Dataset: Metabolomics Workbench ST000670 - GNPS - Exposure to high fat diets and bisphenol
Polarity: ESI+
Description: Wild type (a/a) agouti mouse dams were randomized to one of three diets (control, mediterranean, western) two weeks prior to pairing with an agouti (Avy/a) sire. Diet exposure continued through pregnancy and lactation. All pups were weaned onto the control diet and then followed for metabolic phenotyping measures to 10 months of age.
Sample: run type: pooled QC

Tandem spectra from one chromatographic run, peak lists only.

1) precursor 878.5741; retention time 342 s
184.073:0.09
601.517:0.03
695.492:0.07
819.483:0.04
842.578:0.46
871.614:0.63
878.562:1.00

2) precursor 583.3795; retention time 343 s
219.173:0.79
327.079:0.27
383.143:0.42
439.203:0.88
495.265:0.65
551.327:1.00
551.468:0.04
551.501:0.06
583.381:0.30

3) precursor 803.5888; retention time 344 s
219.174:1.00
220.178:0.78
221.180:0.17
620.473:0.08
730.468:0.03
744.465:0.08
786.533:0.27

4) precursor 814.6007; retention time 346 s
184.073:0.21
756.554:1.00
814.603:0.46

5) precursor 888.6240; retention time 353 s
184.073:0.11
627.536:0.06
628.539:0.38
830.572:1.00
888.622:0.23

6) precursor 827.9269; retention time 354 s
184.073:0.22
341.304:0.11
627.534:1.00
645.485:0.32
769.480:0.30
806.568:0.09
807.573:0.10
809.590:0.16

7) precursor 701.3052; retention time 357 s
124.999:0.04
184.072:1.00
233.226:0.03
289.288:0.04
307.295:0.10
417.369:0.04
427.365:0.07
428.372:0.12
445.368:0.69
683.529:0.03
683.557:0.04
701.296:0.03

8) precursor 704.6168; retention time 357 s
184.073:1.00
185.076:0.20
686.567:0.03

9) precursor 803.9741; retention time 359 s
146.981:0.07
184.073:0.93
185.075:0.04
599.503:0.14
621.484:0.76
745.477:0.82
745.551:0.04
768.553:1.00
782.568:0.48
783.571:0.63
784.575:0.23
801.975:0.05

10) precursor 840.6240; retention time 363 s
184.073:0.13
782.570:1.00
788.547:0.07
840.619:0.25

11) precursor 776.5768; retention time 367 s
184.073:0.21
583.471:0.07
623.507:0.12
625.508:0.05
707.457:0.06
756.556:0.20
764.531:0.12
764.569:0.06
766.557:1.00
776.575:0.46

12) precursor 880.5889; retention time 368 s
184.073:0.34
622.491:0.11
697.516:0.03
746.487:0.10
780.551:0.02
782.569:0.03
804.552:0.04
805.556:0.70
805.620:0.51
806.573:0.72
807.583:0.02
821.500:0.04
828.558:0.03
829.543:0.02
880.583:1.00

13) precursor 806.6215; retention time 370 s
86.097:0.04
125.000:0.09
184.073:1.00
184.863:0.05
184.959:0.08
185.065:0.08
185.167:0.07
496.340:0.07
550.329:0.04
623.502:0.03
803.990:0.27

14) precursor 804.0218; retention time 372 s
184.073:0.79
621.484:0.03
732.555:1.00
745.480:0.04
782.575:0.04
783.578:0.05
784.577:0.03

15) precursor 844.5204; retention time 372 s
623.502:0.04
645.486:0.32
769.479:0.26
785.454:0.06
806.577:0.03
807.576:0.04
828.552:1.00
832.588:0.03
833.589:0.03
844.528:0.31

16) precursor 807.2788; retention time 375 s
184.073:1.00
185.076:0.14
804.985:0.05

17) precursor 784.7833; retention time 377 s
124.999:0.04
184.073:1.00
185.076:0.44
186.077:0.20
782.063:0.09

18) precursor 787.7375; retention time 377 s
124.999:0.03
184.073:0.92
185.076:0.33
186.077:0.23
187.079:0.05
758.568:0.11
759.574:0.04
782.567:0.12
783.570:0.04
784.575:1.00

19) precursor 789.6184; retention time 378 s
184.072:0.11
186.078:0.03
478.331:0.17
502.329:0.13
526.327:0.09
575.501:0.03
758.574:0.08
782.572:0.07
784.572:0.04
787.587:1.00

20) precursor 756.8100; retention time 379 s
184.072:1.00
185.073:0.04
754.170:0.04

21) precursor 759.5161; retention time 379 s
86.097:0.03
125.000:0.08
184.073:1.00
184.864:0.04
184.959:0.07
185.075:0.30
497.342:0.03
757.143:0.16

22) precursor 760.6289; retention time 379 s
124.999:0.04
184.073:1.00
185.076:0.42
186.077:0.19
758.144:0.08

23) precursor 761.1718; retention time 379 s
184.073:1.00
185.076:0.31
186.077:0.16

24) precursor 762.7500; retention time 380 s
184.073:1.00
185.076:0.43
186.078:0.37
187.080:0.07

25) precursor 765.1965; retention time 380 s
579.533:0.48
580.538:0.16
623.503:1.00
624.507:0.49
761.584:0.04
762.580:0.27

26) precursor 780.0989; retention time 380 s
146.981:0.05
184.073:0.48
185.076:0.05
575.505:0.06
579.535:0.43
580.538:0.27
597.486:0.24
623.503:0.58
624.507:1.00
721.479:0.34
758.573:0.54
759.575:0.75
760.579:0.40
761.580:0.09
762.583:0.20
764.524:0.44
765.529:0.66

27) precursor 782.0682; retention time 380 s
125.000:0.07
184.073:1.00
184.850:0.03
184.960:0.07
185.066:0.04
185.167:0.04
496.340:0.05
780.066:0.17
780.553:0.06

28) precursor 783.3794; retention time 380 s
125.000:0.06
184.073:1.00
184.961:0.04
185.076:0.24
781.069:0.11

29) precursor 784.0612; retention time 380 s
125.000:0.04
184.073:1.00
185.076:0.21
186.078:0.03

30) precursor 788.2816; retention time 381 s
124.999:0.04
184.074:1.00
185.076:0.20
186.077:0.05
783.574:0.29
784.580:0.79

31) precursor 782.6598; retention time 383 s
125.000:0.06
184.073:1.00
184.961:0.06
185.067:0.03
496.340:0.04
780.064:0.13

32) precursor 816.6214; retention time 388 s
125.000:0.03
184.073:0.77
675.538:0.10
758.571:1.00
784.586:0.51
808.588:0.63
816.616:0.43

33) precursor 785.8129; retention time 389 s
125.000:0.07
184.073:1.00
184.961:0.05
185.076:0.31
746.572:0.03
783.076:0.14

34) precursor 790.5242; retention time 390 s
184.073:1.00
185.077:0.05
186.078:0.03
550.331:0.03
649.520:0.30
787.597:0.67
788.057:0.04

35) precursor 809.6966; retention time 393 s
125.000:0.05
184.073:1.00
184.961:0.04
185.076:0.28
806.997:0.14

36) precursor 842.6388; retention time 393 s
184.073:0.35
185.076:0.05
784.585:1.00
809.587:0.35
842.633:0.28

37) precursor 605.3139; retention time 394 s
117.010:0.07
149.023:0.19
167.032:0.03
279.161:0.02
347.175:0.01
370.361:0.01
391.286:0.06
403.245:0.01
441.295:0.01
575.307:0.33
605.316:1.00

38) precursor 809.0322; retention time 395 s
86.098:0.03
125.000:0.08
184.073:1.00
184.961:0.04
185.075:0.13
805.997:0.06
806.997:0.06

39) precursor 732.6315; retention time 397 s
184.073:1.00
185.076:0.11

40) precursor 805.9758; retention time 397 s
184.073:0.87
623.502:0.09
747.496:0.12
784.586:0.23
785.590:0.18
786.593:0.06
792.592:1.00

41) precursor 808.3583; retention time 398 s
125.000:0.06
184.073:1.00
184.960:0.06
185.068:0.05
185.167:0.03
496.340:0.04
805.998:0.21
806.571:0.05

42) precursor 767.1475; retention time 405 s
125.000:0.05
184.073:1.00
185.074:0.03
496.340:0.04
577.522:0.04
625.518:0.17
626.523:0.52
760.584:0.55

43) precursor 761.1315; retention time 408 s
86.097:0.05
125.000:0.10
184.073:1.00
184.864:0.03
184.960:0.06
185.075:0.19
496.340:0.03
758.150:0.05
759.152:0.08

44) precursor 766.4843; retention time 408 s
184.073:0.19
185.076:0.05
186.078:0.05
579.538:0.03
625.518:0.21
763.596:0.07
764.598:1.00

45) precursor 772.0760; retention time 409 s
184.073:1.00
185.076:0.03
577.520:0.04
599.503:0.04
600.503:0.03
625.522:0.18
723.497:0.06
724.498:0.04
760.586:0.41
761.590:0.38
762.590:0.05
764.600:0.17
766.573:0.54

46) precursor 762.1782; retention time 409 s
125.000:0.06
184.073:1.00
185.076:0.37
186.078:0.11
760.152:0.05

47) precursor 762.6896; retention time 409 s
125.000:0.04
184.073:1.00
185.076:0.42
186.078:0.19
760.152:0.08

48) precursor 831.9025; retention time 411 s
184.073:0.44
649.516:0.23
651.535:0.28
773.510:0.26
792.585:1.00
810.601:0.38
811.606:0.42
812.609:0.11

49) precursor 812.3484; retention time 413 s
124.999:0.05
184.073:1.00
185.076:0.32
186.077:0.12
810.004:0.08

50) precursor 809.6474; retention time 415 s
184.073:1.00
185.076:0.04
786.599:0.05
787.603:0.18
809.647:0.39

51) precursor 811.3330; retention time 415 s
86.097:0.03
125.000:0.08
184.073:1.00
184.960:0.05
185.075:0.22
809.006:0.15

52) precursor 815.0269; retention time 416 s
124.999:0.03
184.073:1.00
185.075:0.39
186.078:0.30
187.080:0.05

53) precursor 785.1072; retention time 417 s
184.073:0.60
185.075:0.04
774.601:1.00

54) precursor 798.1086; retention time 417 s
184.073:0.58
185.076:0.05
625.519:0.03
749.509:0.05
750.509:0.04
774.603:0.24
784.585:0.31
785.588:1.00
786.601:0.67
787.608:0.33
788.599:0.05

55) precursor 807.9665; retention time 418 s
184.073:0.73
185.076:0.04
603.535:0.03
625.517:0.14
749.509:0.19
785.586:0.07
786.602:0.94
787.605:1.00
788.607:0.25
798.601:0.21

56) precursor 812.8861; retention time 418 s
124.999:0.04
184.073:1.00
185.076:0.36
186.078:0.14
808.584:0.04
810.007:0.09

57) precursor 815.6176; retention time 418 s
184.073:0.64
185.076:0.20
186.077:0.09
812.609:1.00
813.607:0.03
815.622:0.93

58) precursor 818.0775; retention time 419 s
184.073:0.11
185.075:0.03
502.332:0.04
506.360:0.05
677.552:0.09
812.609:0.16
814.609:0.03
815.621:1.00

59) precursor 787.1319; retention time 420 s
86.097:0.04
125.000:0.10
184.073:1.00
184.960:0.05
185.075:0.16
524.370:0.03
784.084:0.05
785.084:0.08

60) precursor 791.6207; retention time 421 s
184.073:0.65
185.076:0.25
186.077:0.12
788.604:1.00
791.616:0.51

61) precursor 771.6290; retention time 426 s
184.073:0.27
341.305:0.08
627.535:0.75
628.537:0.03
629.547:0.05
630.551:0.43
768.555:0.45
771.625:1.00

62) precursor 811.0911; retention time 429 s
184.074:1.00
185.077:0.09
774.603:0.04
809.010:0.03

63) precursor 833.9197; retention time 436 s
184.073:0.33
650.517:0.03
651.531:0.09
762.600:0.16
775.527:0.11
812.616:0.06
813.619:0.08
820.621:1.00
